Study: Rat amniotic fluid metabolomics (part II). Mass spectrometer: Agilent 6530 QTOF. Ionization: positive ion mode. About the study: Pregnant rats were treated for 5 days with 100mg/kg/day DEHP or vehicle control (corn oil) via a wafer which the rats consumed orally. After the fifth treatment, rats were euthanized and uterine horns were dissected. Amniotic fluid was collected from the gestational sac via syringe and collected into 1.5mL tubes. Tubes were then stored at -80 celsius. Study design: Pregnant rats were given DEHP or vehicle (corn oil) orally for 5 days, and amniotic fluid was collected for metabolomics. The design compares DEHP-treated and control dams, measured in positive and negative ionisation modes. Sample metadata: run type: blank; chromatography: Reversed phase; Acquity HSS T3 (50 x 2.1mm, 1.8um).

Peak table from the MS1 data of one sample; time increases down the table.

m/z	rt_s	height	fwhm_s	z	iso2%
943.018	1572	4.3e3	16	-	-
894.976	1572	3.8e3	8	1	-
629.674	1573	2.7e4	6	1	12
906.017	1573	1.1e4	16	1	-
176.967	1573	7.7e3	20	-	-
941.998	1573	6.0e3	16	-	-
944.017	1573	4.9e3	17	1	31
369.425	1573	3.8e3	16	-	-
695.759	1573	3.7e3	9	1	-
188.936	1573	5.4e3	20	-	-
879.987	1573	4.9e3	12	-	-
211.957	1573	4.0e3	18	-	-
133.933	1574	6.4e3	21	-	-
173.975	1574	5.1e3	20	-	-
138.977	1574	4.2e3	20	-	-
825.901	1574	3.9e3	6	1	-
127.957	1574	8.7e3	18	-	-
141.967	1574	7.7e3	17	-	-
643.712	1574	5.7e3	4	-	-
881.993	1574	4.0e3	8	-	-
182.987	1574	3.9e3	20	-	-
936.003	1575	1.5e4	7	1	26
174.971	1575	1.1e4	20	-	-
735.769	1575	6.0e3	13	1	29
127.983	1575	5.7e3	5	-	-
185.125	1575	3.9e3	4	-	-
147.961	1575	3.8e3	9	-	-
167.024	1576	2.4e4	20	1	-
614.730	1576	4.8e3	3	1	-
832.895	1577	9.8e3	6	-	-
551.638	1577	6.6e3	5	-	-
144.987	1577	3.9e3	5	-	-
917.988	1577	7.1e3	20	1	-
304.291	1577	5.1e3	6	-	-
145.960	1579	2.3e4	20	1	-
796.844	1579	1.2e4	8	1	-
862.870	1579	5.6e3	7	1	39
774.852	1579	4.9e3	9	1	-
867.868	1579	4.1e3	6	1	73
871.874	1579	6.7e3	6	-	-
